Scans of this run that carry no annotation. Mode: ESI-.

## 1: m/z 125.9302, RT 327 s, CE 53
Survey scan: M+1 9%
65.9986 100
78.8370 62
121.8888 60
125.9301 98

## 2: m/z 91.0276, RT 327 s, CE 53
78.2948 100

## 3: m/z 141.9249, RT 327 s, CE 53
56.0830 22
72.9538 24
91.9899 31
99.9268 100
109.9355 56

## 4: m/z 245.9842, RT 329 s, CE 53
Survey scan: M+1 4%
61.9883 100

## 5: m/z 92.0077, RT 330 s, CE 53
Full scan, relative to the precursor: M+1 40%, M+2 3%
58.6276 90
58.8809 86
59.5420 99
60.0771 83
67.8451 100

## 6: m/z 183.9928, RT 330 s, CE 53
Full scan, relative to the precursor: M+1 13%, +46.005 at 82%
68.9958 100
69.9992 46
88.8631 3
91.9898 4
102.1021 3
112.9872 9
113.9905 19

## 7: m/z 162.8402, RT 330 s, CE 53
61.9884 100
67.0414 3
91.0540 3
108.0106 3
162.8408 21

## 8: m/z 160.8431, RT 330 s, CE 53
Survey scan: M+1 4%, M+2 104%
91.9889 17
104.1222 15
114.0347 16
160.8434 100

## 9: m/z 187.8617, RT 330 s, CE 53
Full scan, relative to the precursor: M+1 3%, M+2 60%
61.9884 100
62.9257 15
91.9899 13
141.8696 64
158.8804 12
158.8933 14
159.8804 34
179.9186 11

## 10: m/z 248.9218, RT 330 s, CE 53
58.9609 17
61.9886 46
91.9932 17
99.9269 100
134.9092 18
147.0440 15

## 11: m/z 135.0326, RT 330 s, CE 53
65.0147 39
92.0264 100
99.9268 57
129.9293 22
135.0327 63

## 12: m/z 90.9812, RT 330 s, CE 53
66.9674 97
69.3487 96
77.7815 100

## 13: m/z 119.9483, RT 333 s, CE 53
61.9883 100

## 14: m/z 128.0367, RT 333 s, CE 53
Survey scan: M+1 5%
54.4499 9
59.5745 9
82.3629 12
86.8812 11
128.0367 100

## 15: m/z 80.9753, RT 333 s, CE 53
51.4275 85
55.5011 100

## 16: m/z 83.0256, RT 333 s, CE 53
50.8172 9
62.4772 10
67.5766 10
83.0256 100

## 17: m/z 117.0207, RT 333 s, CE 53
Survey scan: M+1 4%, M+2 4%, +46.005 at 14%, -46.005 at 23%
73.0298 76
73.9449 11
91.9892 19
99.9269 100
117.0210 21

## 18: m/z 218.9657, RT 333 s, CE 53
61.9884 19
62.0728 16
68.9959 100
91.9895 33
186.9156 19

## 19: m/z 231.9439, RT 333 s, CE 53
61.9884 100
87.4408 6
91.9902 10
97.4484 5
99.9271 22
103.5990 5
104.7406 5
134.8147 6
142.3340 6

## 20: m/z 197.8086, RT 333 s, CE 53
61.9883 100
160.8445 36
162.8405 89
164.0650 30

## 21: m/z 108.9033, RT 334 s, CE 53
50.5932 73
56.2532 75
65.0995 85
65.2161 100
76.4978 97

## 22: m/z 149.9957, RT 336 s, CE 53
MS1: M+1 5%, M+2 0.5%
54.8211 16
91.9900 40
106.0060 70
128.5164 20
149.9958 100

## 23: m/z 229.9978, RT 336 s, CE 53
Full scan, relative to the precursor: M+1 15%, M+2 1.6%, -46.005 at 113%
68.8932 4
68.9958 100
69.9992 40
91.9912 4
112.9873 15
113.9907 15
183.9925 6

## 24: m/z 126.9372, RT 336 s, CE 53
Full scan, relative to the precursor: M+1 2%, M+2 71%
82.9466 100
91.9913 15
111.1518 13

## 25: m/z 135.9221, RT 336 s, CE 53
61.9884 100
76.1086 6
122.0790 7

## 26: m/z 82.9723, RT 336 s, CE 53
50.1995 86
50.4201 76
53.1183 100
59.9331 97
75.0225 91

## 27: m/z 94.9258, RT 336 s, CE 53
66.5710 25
79.9580 30
91.9931 49
94.9259 100

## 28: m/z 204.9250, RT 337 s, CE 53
57.0827 6
61.9884 100
91.9889 12
91.9938 9
134.1198 8

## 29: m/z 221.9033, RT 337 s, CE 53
64.4517 88
65.7230 80
67.2790 80
72.2924 96
100.4266 100
151.3214 99
183.0919 96

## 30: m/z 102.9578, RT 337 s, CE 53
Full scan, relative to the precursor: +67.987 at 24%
59.0139 75
60.0722 43
61.9884 100
91.9929 66

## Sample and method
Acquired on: Thermo Q Exactive Orbitrap
Study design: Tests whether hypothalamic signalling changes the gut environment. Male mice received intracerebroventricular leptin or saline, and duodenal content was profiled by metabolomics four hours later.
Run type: blank
Study: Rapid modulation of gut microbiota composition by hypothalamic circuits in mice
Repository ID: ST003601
